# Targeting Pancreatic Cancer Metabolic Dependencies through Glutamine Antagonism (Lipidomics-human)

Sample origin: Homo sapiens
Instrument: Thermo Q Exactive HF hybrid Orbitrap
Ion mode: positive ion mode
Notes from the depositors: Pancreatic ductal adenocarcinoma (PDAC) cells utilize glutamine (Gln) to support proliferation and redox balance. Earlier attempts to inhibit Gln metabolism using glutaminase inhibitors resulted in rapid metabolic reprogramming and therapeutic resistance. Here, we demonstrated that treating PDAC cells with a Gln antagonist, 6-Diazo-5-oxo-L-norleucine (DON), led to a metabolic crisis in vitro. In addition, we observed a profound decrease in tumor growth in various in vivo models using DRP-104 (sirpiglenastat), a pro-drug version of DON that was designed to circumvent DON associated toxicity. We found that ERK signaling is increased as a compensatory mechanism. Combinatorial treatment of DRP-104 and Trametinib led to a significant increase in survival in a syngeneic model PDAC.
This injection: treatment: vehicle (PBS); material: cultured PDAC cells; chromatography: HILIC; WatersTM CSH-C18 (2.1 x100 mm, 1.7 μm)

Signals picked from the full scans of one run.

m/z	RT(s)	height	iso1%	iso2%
144.9505	1459	2.0e4	-	-
203.1704	1460	2.4e4	-	-
368.8398	1466	2.4e4	-	-
267.1425	1466	2.3e4	-	-
342.8608	1466	2.2e4	-	-
434.8111	1467	2.2e4	-	-
77.7459	1467	2.2e4	-	-
300.9042	1467	2.0e4	-	-
179.0353	1468	2.7e4	-	-
250.0507	1473	1.2e5	7	-
77.7674	1473	2.8e4	-	-
121.4952	1474	2.3e4	-	-
493.8100	1474	2.1e4	-	-
128.9264	1476	1.6e5	-	-
74.1086	1477	3.8e4	-	-
121.4732	1477	3.0e4	-	-
121.5147	1478	5.2e4	-	-
121.4703	1480	6.2e4	-	-
121.5133	1481	8.5e4	-	-
121.4691	1481	8.3e4	-	-
77.7651	1481	7.2e4	-	-
77.7428	1481	6.7e4	-	-
121.4920	1481	6.0e4	-	-
77.7315	1481	4.3e4	-	-
121.4474	1481	3.6e4	-	-
203.2749	1481	3.3e4	-	-
123.0073	1481	2.4e4	-	-
160.1808	1481	2.4e4	-	-
77.7665	1483	6.0e4	-	-
164.9299	1483	3.9e4	-	-
77.7775	1483	3.7e4	-	-
121.5363	1483	3.5e4	-	-
77.7326	1483	3.4e4	-	-
516.8149	1483	2.2e4	-	-
77.7409	1483	2.1e4	-	-
486.1500	1483	2.0e4	-	-
198.1237	1483	2.0e4	-	-
226.8878	1484	2.7e4	-	-
162.9532	1484	2.7e4	-	-
77.7447	1486	1.0e5	-	-
